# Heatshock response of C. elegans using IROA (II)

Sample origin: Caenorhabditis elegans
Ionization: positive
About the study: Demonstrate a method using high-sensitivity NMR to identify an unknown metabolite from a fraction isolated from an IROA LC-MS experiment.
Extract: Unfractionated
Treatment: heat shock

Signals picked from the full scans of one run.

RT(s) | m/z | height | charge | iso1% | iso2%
257 | 196.0970 | 3.3e7 | - | - | -
257 | 204.1238 | 2.1e7 | - | - | -
259 | 100.0757 | 1.4e8 | - | - | -
260 | 84.0809 | 7.3e7 | - | - | -
262 | 84.0808 | 7.0e7 | - | - | -
265 | 100.0757 | 3.1e7 | - | - | -
267 | 100.0757 | 3.0e7 | - | - | -
267 | 239.1489 | 3.9e7 | 1 | 10 | -
270 | 308.1303 | 2.1e7 | - | - | -
270 | 84.0808 | 5.3e7 | - | - | -
270 | 298.0969 | 3.1e7 | - | - | -
270 | 299.1005 | 2.6e7 | 1 | 33 | 6
270 | 309.1337 | 2.3e7 | 1 | 9 | 4
272 | 84.0808 | 4.3e7 | - | - | -
276 | 84.0808 | 4.3e7 | - | - | -
277 | 135.1016 | 4.9e7 | 1 | 7 | 1
279 | 205.0973 | 3.4e8 | - | - | -
279 | 216.1340 | 2.9e8 | 1 | 0 | 1
279 | 206.1006 | 1.9e8 | - | - | -
279 | 215.1308 | 1.9e8 | - | - | -
279 | 188.0707 | 1.8e8 | - | - | -
279 | 199.1076 | 1.3e8 | - | - | -
279 | 189.0740 | 1.1e8 | - | - | -
279 | 198.1043 | 8.6e7 | - | - | -
279 | 214.1274 | 6.2e7 | - | - | -
279 | 207.1039 | 5.8e7 | - | - | -
279 | 84.0808 | 5.6e7 | - | - | -
279 | 190.0774 | 3.0e7 | - | - | -
279 | 195.0362 | 2.9e7 | 1 | 7 | -
279 | 197.1010 | 2.9e7 | - | - | -
280 | 84.0808 | 5.2e7 | - | - | -
281 | 300.2016 | 3.4e7 | 1 | 13 | 2
285 | 84.0809 | 4.1e7 | - | - | -
292 | 84.0809 | 4.0e7 | - | - | -
292 | 114.0915 | 1.2e8 | 1 | 7 | -
294 | 120.0446 | 7.8e7 | - | - | -
294 | 127.0681 | 6.2e7 | - | - | -
294 | 138.0552 | 4.0e7 | - | - | -
294 | 145.0786 | 3.9e7 | - | - | -
294 | 121.0479 | 2.9e7 | - | - | -
294 | 126.0648 | 2.5e7 | - | - | -
295 | 344.2282 | 4.3e7 | 1 | 16 | 2
295 | 192.1509 | 1.0e8 | - | - | -
295 | 183.1210 | 9.1e7 | - | - | -
295 | 191.1475 | 5.0e7 | - | - | -
295 | 184.1243 | 4.0e7 | - | - | -
296 | 84.0809 | 5.0e7 | - | - | -
296 | 189.1321 | 9.5e8 | 1 | 1 | -
296 | 180.1022 | 7.3e8 | - | - | -
296 | 188.1290 | 4.8e8 | - | - | -
296 | 181.1054 | 3.4e8 | - | - | -
296 | 128.1077 | 1.9e8 | 1 | 0 | -
296 | 120.0809 | 1.7e8 | - | - | -
296 | 187.1257 | 1.2e8 | - | - | -
296 | 127.1044 | 8.4e7 | - | - | -
296 | 182.1088 | 8.2e7 | - | - | -
296 | 121.0842 | 6.8e7 | - | - | -
296 | 186.1223 | 2.1e7 | - | - | -
296 | 183.1124 | 2.0e7 | - | - | -
298 | 84.0808 | 5.1e7 | - | - | -
300 | 84.0808 | 4.8e7 | - | - | -
301 | 84.0809 | 3.7e7 | - | - | -
302 | 102.0339 | 2.1e7 | - | - | -
303 | 258.2102 | 2.2e7 | - | - | -
303 | 130.1591 | 2.9e7 | 1 | 9 | -
307 | 144.0751 | 1.2e8 | - | - | -
307 | 143.0718 | 4.8e7 | - | - | -
307 | 388.2540 | 3.8e7 | 1 | 17 | 3
307 | 138.0551 | 1.1e8 | - | - | -
307 | 139.0584 | 3.4e7 | 1 | 18 | -
308 | 84.0808 | 4.4e7 | - | - | -
308 | 246.1700 | 4.8e7 | - | - | -
308 | 258.2102 | 4.3e7 | - | - | -
308 | 257.2068 | 3.7e7 | - | - | -
308 | 247.1733 | 2.8e7 | - | - | -
314 | 84.0809 | 3.6e7 | - | - | -
315 | 105.1007 | 2.3e7 | 1 | 9 | -
317 | 84.0808 | 3.3e7 | - | - | -
318 | 432.2803 | 2.4e7 | 1 | 20 | 3
319 | 144.0751 | 1.5e8 | 1 | 2 | -
319 | 143.0719 | 5.1e7 | - | - | -
320 | 138.0551 | 1.5e8 | - | - | -
320 | 139.0584 | 4.9e7 | 1 | 17 | 5
320 | 102.0339 | 2.3e7 | - | - | -
323 | 84.0809 | 3.1e7 | - | - | -
323 | 102.0339 | 2.1e7 | - | - | -
328 | 102.0339 | 2.2e7 | - | - | -
333 | 230.1497 | 5.4e7 | 1 | 1 | -
333 | 219.1129 | 5.0e7 | - | - | -
333 | 84.0808 | 4.2e7 | - | - | -
333 | 229.1464 | 3.5e7 | - | - | -
333 | 220.1162 | 2.8e7 | - | - | -
338 | 84.0809 | 3.7e7 | - | - | -
340 | 102.0339 | 2.3e7 | - | - | -
340 | 84.0808 | 3.9e7 | - | - | -
340 | 110.0201 | 2.9e7 | - | - | -
342 | 84.0809 | 3.8e7 | - | - | -
342 | 102.0339 | 2.2e7 | - | - | -
343 | 212.1183 | 2.0e8 | 1 | 14 | 1
351 | 84.0808 | 4.0e7 | - | - | -
351 | 453.3436 | 3.2e8 | 1 | 27 | 4
351 | 475.3254 | 1.3e8 | 1 | 26 | 4
351 | 227.1754 | 2.1e7 | 2 | 25 | -
352 | 84.0808 | 4.0e7 | - | - | -
356 | 102.0339 | 2.3e7 | - | - | -
365 | 120.0445 | 6.0e7 | - | - | -
365 | 127.0679 | 3.9e7 | - | - | -
365 | 138.0550 | 3.1e7 | - | - | -
365 | 145.0785 | 2.2e7 | - | - | -
365 | 121.0478 | 2.2e7 | - | - | -
366 | 102.0339 | 2.5e7 | - | - | -
372 | 84.0808 | 3.1e7 | - | - | -
372 | 102.0339 | 2.6e7 | - | - | -
374 | 84.0809 | 3.0e7 | - | - | -
377 | 84.0808 | 3.0e7 | - | - | -
385 | 84.0808 | 3.0e7 | - | - | -
388 | 102.0339 | 2.6e7 | - | - | -
388 | 84.0809 | 2.8e7 | - | - | -
390 | 102.0339 | 2.6e7 | - | - | -
395 | 84.0808 | 2.9e7 | - | - | -
395 | 102.0339 | 2.6e7 | - | - | -
399 | 84.0808 | 3.1e7 | - | - | -
401 | 84.0808 | 3.2e7 | - | - | -
401 | 102.0339 | 2.6e7 | - | - | -
405 | 102.0339 | 2.6e7 | - | - | -
406 | 84.0808 | 2.7e7 | - | - | -
412 | 228.1595 | 2.9e7 | 1 | 13 | -
415 | 84.0808 | 3.3e7 | - | - | -
416 | 84.0808 | 3.1e7 | - | - | -
418 | 102.0339 | 2.9e7 | - | - | -
418 | 84.0808 | 3.1e7 | - | - | -
422 | 84.0808 | 3.0e7 | - | - | -
425 | 84.0809 | 2.6e7 | - | - | -
426 | 102.0339 | 2.8e7 | - | - | -
428 | 84.0809 | 2.8e7 | - | - | -
429 | 102.0339 | 2.4e7 | - | - | -
431 | 84.0808 | 3.1e7 | - | - | -
432 | 149.0598 | 2.2e7 | 1 | 9 | -
432 | 233.0785 | 4.1e7 | 1 | 12 | 1
435 | 84.0809 | 2.7e7 | - | - | -
441 | 102.0339 | 2.8e7 | - | - | -
441 | 84.0808 | 2.9e7 | - | - | -
449 | 110.0201 | 3.5e7 | - | - | -
449 | 84.0808 | 2.9e7 | - | - | -
451 | 102.0339 | 2.9e7 | - | - | -
454 | 102.0339 | 2.9e7 | - | - | -
456 | 102.0339 | 2.9e7 | - | - | -
458 | 83.0604 | 2.0e7 | - | - | -
458 | 256.1907 | 2.3e7 | 1 | 15 | 1
458 | 212.1645 | 6.2e7 | 1 | 12 | 1
458 | 230.1751 | 5.3e7 | 1 | 13 | 1
458 | 84.0808 | 3.3e7 | - | - | -
458 | 102.0339 | 2.9e7 | - | - | -
458 | 200.1646 | 2.8e7 | 1 | 13 | 1
458 | 252.1570 | 2.5e7 | 1 | 12 | 1
462 | 84.0808 | 2.5e7 | - | - | -
463 | 84.0808 | 2.7e7 | - | - | -
465 | 84.0808 | 3.0e7 | - | - | -
466 | 83.0604 | 2.0e7 | - | - | -
467 | 102.0339 | 2.9e7 | - | - | -
467 | 216.1959 | 9.1e7 | 1 | 13 | 1
467 | 238.1777 | 2.2e7 | 1 | 13 | -
468 | 182.9853 | 2.0e7 | - | - | -
468 | 84.0808 | 2.9e7 | - | - | -
471 | 84.0808 | 2.6e7 | - | - | -
475 | 102.0339 | 2.9e7 | - | - | -
475 | 84.0808 | 2.5e7 | - | - | -
480 | 109.1013 | 2.4e7 | - | - | -
480 | 196.1632 | 2.4e7 | - | - | -
480 | 169.1224 | 2.1e7 | - | - | -
480 | 195.1599 | 2.1e7 | - | - | -
480 | 117.1281 | 2.0e7 | - | - | -
481 | 187.1330 | 3.9e7 | - | - | -
481 | 83.0604 | 2.4e7 | - | - | -
481 | 84.0808 | 3.1e7 | - | - | -
487 | 102.0339 | 2.9e7 | - | - | -
489 | 102.0339 | 2.8e7 | - | - | -
491 | 102.0339 | 2.8e7 | - | - | -
494 | 84.0809 | 3.1e7 | - | - | -
495 | 244.1907 | 1.8e8 | 1 | 14 | 1
495 | 226.1801 | 1.7e8 | 1 | 14 | 1
495 | 266.1726 | 7.1e7 | 1 | 14 | 1
495 | 84.0808 | 3.2e7 | - | - | -
495 | 83.0604 | 2.8e7 | - | - | -
498 | 84.0809 | 2.9e7 | - | - | -
499 | 227.1642 | 7.3e7 | 1 | 13 | 1
499 | 209.1538 | 2.4e7 | 1 | 14 | -
500 | 83.0604 | 2.2e7 | - | - | -
503 | 83.0605 | 2.0e7 | - | - | -
503 | 236.1621 | 4.2e7 | 1 | 13 | 1
504 | 102.0339 | 2.9e7 | - | - | -
505 | 83.0604 | 2.2e7 | - | - | -
506 | 214.1802 | 1.0e8 | 1 | 13 | -
508 | 102.0339 | 2.9e7 | - | - | -
508 | 162.1129 | 2.8e7 | 1 | 1 | -
508 | 155.0895 | 2.7e7 | - | - | -
509 | 83.0604 | 2.4e7 | - | - | -
510 | 120.0445 | 1.4e8 | - | - | -
510 | 127.0679 | 1.3e8 | - | - | -
510 | 121.0478 | 5.3e7 | - | - | -
510 | 126.0646 | 5.2e7 | - | - | -
510 | 152.0707 | 6.6e7 | - | - | -
510 | 159.0942 | 6.5e7 | 1 | 1 | -
510 | 158.0909 | 2.6e7 | - | - | -
510 | 153.0741 | 2.5e7 | 1 | 19 | 4
511 | 102.0339 | 3.0e7 | - | - | -
512 | 84.0808 | 2.6e7 | - | - | -
513 | 102.0339 | 2.8e7 | - | - | -
517 | 84.0808 | 2.7e7 | - | - | -
517 | 233.1108 | 3.3e7 | 1 | 13 | 4
518 | 261.1098 | 2.2e7 | 1 | 15 | 1
522 | 102.0339 | 2.6e7 | - | - | -
524 | 83.0605 | 2.5e7 | - | - | -
524 | 261.1098 | 5.7e7 | 1 | 14 | 1
524 | 163.0754 | 2.9e7 | 1 | 11 | -
524 | 239.1279 | 3.3e7 | 1 | 15 | 1
525 | 84.0808 | 2.7e7 | - | - | -
525 | 83.0604 | 2.4e7 | - | - | -
528 | 84.0808 | 2.6e7 | - | - | -
528 | 102.0339 | 2.3e7 | - | - | -
529 | 83.0604 | 2.1e7 | - | - | -
532 | 84.0808 | 2.4e7 | - | - | -
533 | 102.0339 | 2.4e7 | - | - | -
535 | 83.0605 | 2.2e7 | - | - | -
535 | 84.0809 | 2.4e7 | - | - | -
537 | 83.0604 | 2.4e7 | - | - | -
538 | 84.0808 | 2.7e7 | - | - | -
538 | 102.0339 | 2.6e7 | - | - | -
541 | 84.0808 | 2.8e7 | - | - | -
544 | 83.0604 | 3.0e7 | - | - | -
545 | 250.1778 | 9.4e7 | 1 | 14 | -
547 | 228.1959 | 3.2e8 | 1 | 14 | -
548 | 83.0604 | 3.3e7 | - | - | -
548 | 84.0808 | 3.0e7 | - | - | -
551 | 279.0934 | 8.9e7 | 1 | 20 | 2
551 | 102.0339 | 2.0e7 | - | - | -
556 | 83.0605 | 3.4e7 | - | - | -
556 | 84.0808 | 2.8e7 | - | - | -
558 | 158.1540 | 2.8e7 | 1 | 9 | -
558 | 83.0604 | 3.3e7 | - | - | -
558 | 240.1958 | 7.4e7 | 1 | 15 | 1
560 | 84.0809 | 2.7e7 | - | - | -
560 | 288.2897 | 7.2e7 | 1 | 18 | 2
565 | 225.1963 | 2.8e7 | 1 | 15 | 1
566 | 102.0339 | 2.4e7 | - | - | -
567 | 219.1874 | 3.2e7 | 1 | 13 | 1
567 | 83.0605 | 2.8e7 | - | - | -
567 | 84.0808 | 2.7e7 | - | - | -
568 | 288.2897 | 2.0e8 | 1 | 19 | 2
570 | 244.2635 | 2.3e7 | 1 | 17 | -
572 | 84.0808 | 2.7e7 | - | - | -
572 | 102.0339 | 2.3e7 | - | - | -
572 | 272.2584 | 4.2e7 | 1 | 18 | 1
574 | 156.1204 | 1.9e8 | 1 | 9 | 4
574 | 128.0891 | 2.3e7 | 1 | 6 | 4
577 | 102.0340 | 2.1e7 | - | - | -
582 | 288.2898 | 2.7e8 | 1 | 19 | 2
582 | 83.0604 | 3.8e7 | - | - | -
582 | 387.1803 | 3.5e7 | 1 | 25 | 3
582 | 404.2069 | 3.3e7 | 1 | 25 | 4
582 | 84.0808 | 2.8e7 | - | - | -
584 | 83.0605 | 3.7e7 | - | - | -
585 | 244.2636 | 2.7e7 | 1 | 16 | 1
586 | 304.2845 | 2.9e7 | 1 | 18 | 2
587 | 83.0604 | 3.9e7 | - | - | -
588 | 84.0809 | 2.5e7 | - | - | -
593 | 84.0808 | 2.5e7 | - | - | -
595 | 177.0548 | 5.6e7 | 1 | 12 | -
595 | 149.0235 | 2.5e7 | 1 | 9 | -
595 | 223.0966 | 2.1e7 | 1 | 13 | -
598 | 84.0809 | 2.3e7 | - | - | -
602 | 83.0604 | 3.4e7 | - | - | -
602 | 415.2114 | 1.4e8 | 1 | 27 | 4
602 | 432.2379 | 6.0e7 | 1 | 26 | 4
602 | 437.1932 | 3.8e7 | 1 | 26 | 4
602 | 84.0808 | 2.7e7 | - | - | -
602 | 83.0604 | 3.9e7 | - | - | -
606 | 517.3119 | 2.4e7 | - | - | -
606 | 516.3086 | 2.1e7 | - | - | -
608 | 83.0604 | 3.5e7 | - | - | -
608 | 327.0081 | 2.0e7 | 1 | 10 | 97
609 | 306.2904 | 3.4e7 | 1 | 20 | 2
611 | 84.0808 | 2.4e7 | - | - | -
613 | 84.0808 | 2.3e7 | - | - | -
617 | 481.3119 | 2.5e7 | - | - | -
617 | 480.3086 | 2.2e7 | - | - | -
617 | 83.0604 | 3.5e7 | - | - | -
617 | 84.0808 | 2.5e7 | - | - | -
618 | 83.0605 | 3.1e7 | - | - | -
620 | 316.3209 | 2.0e7 | 1 | 20 | 2
621 | 83.0604 | 3.1e7 | - | - | -
624 | 83.0605 | 3.2e7 | - | - | -
626 | 83.0604 | 4.3e7 | - | - | -
627 | 542.3237 | 6.6e7 | - | - | -
627 | 567.4074 | 4.2e7 | - | - | -
627 | 568.4107 | 3.9e7 | - | - | -
627 | 566.4041 | 3.4e7 | - | - | -
627 | 569.4141 | 2.9e7 | 1 | 43 | 2
627 | 84.0807 | 2.6e7 | - | - | -
627 | 565.4008 | 2.5e7 | - | - | -
627 | 543.3270 | 8.6e7 | - | - | -
627 | 544.3303 | 6.0e7 | 1 | 44 | 16
628 | 415.2110 | 7.0e8 | 1 | 27 | 4
628 | 432.2374 | 6.0e8 | 1 | 27 | 4
628 | 846.4413 | 1.0e8 | 1 | 54 | 17
628 | 281.1379 | 3.5e7 | 1 | 16 | 2
628 | 453.1665 | 2.8e7 | 1 | 26 | 5
628 | 135.0802 | 2.0e7 | 1 | 12 | -
629 | 437.1925 | 7.1e7 | 1 | 29 | -
629 | 316.3205 | 8.8e7 | 1 | 21 | 2
629 | 119.0854 | 7.4e7 | 1 | 11 | 1
630 | 83.0603 | 4.6e7 | - | - | -
631 | 84.0808 | 2.6e7 | - | - | -
634 | 501.2805 | 5.9e7 | - | - | -
634 | 500.2772 | 4.7e7 | - | - | -
634 | 519.3264 | 4.5e7 | 1 | 52 | 15
634 | 518.3235 | 3.8e7 | - | - | -
634 | 502.2838 | 3.5e7 | 1 | 43 | 12
634 | 523.3544 | 3.0e7 | - | - | -
634 | 522.3516 | 2.9e7 | - | - | -
634 | 542.4043 | 2.5e7 | - | - | -
634 | 541.4010 | 2.4e7 | - | - | -
634 | 524.3570 | 2.3e7 | 1 | 49 | 6
634 | 543.4076 | 2.0e7 | 1 | 47 | -
635 | 83.0604 | 4.4e7 | - | - | -
637 | 543.3279 | 2.9e8 | - | - | -
637 | 542.3247 | 2.2e8 | - | - | -
637 | 544.3311 | 2.0e8 | 1 | 45 | 16
637 | 567.4079 | 1.4e8 | - | - | -
637 | 568.4112 | 1.3e8 | - | - | -
637 | 566.4046 | 1.2e8 | - | - | -
637 | 569.4145 | 9.7e7 | 1 | 44 | 2
637 | 565.4013 | 8.8e7 | - | - | -
637 | 564.3980 | 5.5e7 | - | - | -
637 | 563.3948 | 3.2e7 | - | - | -
638 | 316.3210 | 2.4e7 | 1 | 20 | 2
641 | 83.0604 | 4.8e7 | - | - | -
641 | 84.0808 | 2.7e7 | - | - | -
641 | 519.3278 | 2.0e7 | - | - | -
642 | 256.2271 | 4.5e7 | - | - | -
642 | 270.2740 | 3.6e7 | - | - | -
642 | 271.2773 | 3.5e7 | - | - | -
642 | 257.2304 | 3.3e7 | - | - | -
642 | 269.2707 | 2.6e7 | - | - | -
643 | 415.2114 | 4.2e7 | 1 | 27 | 4
646 | 495.3275 | 4.0e7 | 1 | 51 | 20
646 | 494.3242 | 4.0e7 | - | - | -
649 | 83.0604 | 4.1e7 | - | - | -
650 | 83.0604 | 3.7e7 | - | - | -
650 | 545.3433 | 2.4e7 | - | - | -
652 | 483.3276 | 3.5e7 | - | - | -
652 | 482.3243 | 3.0e7 | - | - | -
653 | 84.0808 | 2.4e7 | - | - | -
653 | 83.0604 | 4.0e7 | - | - | -
656 | 83.0605 | 3.4e7 | - | - | -
657 | 503.2963 | 2.0e7 | - | - | -
659 | 521.3433 | 2.3e7 | - | - | -
659 | 83.0605 | 4.8e7 | - | - | -
660 | 569.4237 | 6.1e7 | - | - | -
660 | 568.4204 | 5.2e7 | - | - | -
660 | 545.3436 | 1.5e8 | - | - | -
660 | 544.3404 | 1.1e8 | - | - | -
660 | 546.3468 | 1.0e8 | 1 | 48 | 16
660 | 570.4270 | 6.0e7 | - | - | -
660 | 571.4303 | 4.2e7 | 1 | 45 | 2
660 | 567.4171 | 3.7e7 | - | - | -
660 | 566.4138 | 2.4e7 | - | - | -
663 | 83.0604 | 4.3e7 | - | - | -
667 | 84.0808 | 2.5e7 | - | - | -
667 | 479.2971 | 2.9e7 | - | - | -
667 | 478.2937 | 2.8e7 | - | - | -
668 | 84.0810 | 2.4e7 | - | - | -
668 | 83.0605 | 4.9e7 | - | - | -
668 | 103.0757 | 4.3e7 | - | - | -
669 | 354.2859 | 1.5e9 | 1 | 19 | 3
669 | 359.2408 | 4.2e7 | 1 | 20 | 3
669 | 175.1334 | 2.1e7 | 1 | 9 | -
670 | 544.4215 | 7.0e7 | - | - | -
670 | 545.4248 | 5.6e7 | 1 | 47 | 2
670 | 542.4149 | 5.2e7 | - | - | -
671 | 521.3446 | 1.3e8 | - | - | -
671 | 520.3413 | 1.0e8 | - | - | -
671 | 522.3478 | 8.0e7 | 1 | 42 | 13
671 | 543.4182 | 6.9e7 | - | - | -
671 | 541.4116 | 3.7e7 | - | - | -
671 | 540.4083 | 2.2e7 | - | - | -
672 | 545.3440 | 6.4e7 | - | - | -
672 | 546.3471 | 4.3e7 | 1 | 48 | 16
672 | 569.4243 | 3.2e7 | - | - | -
672 | 570.4276 | 3.0e7 | - | - | -
672 | 568.4211 | 2.6e7 | - | - | -
672 | 571.4310 | 2.2e7 | 1 | 44 | 2
673 | 544.3409 | 4.8e7 | - | - | -
674 | 509.3437 | 3.0e7 | - | - | -
674 | 508.3403 | 2.6e7 | - | - | -
674 | 84.0808 | 2.4e7 | - | - | -
675 | 384.2955 | 4.1e7 | 1 | 19 | 3
678 | 310.2587 | 1.4e8 | 1 | 16 | 2
678 | 286.2963 | 5.0e7 | - | - | -
678 | 285.2930 | 4.9e7 | - | - | -
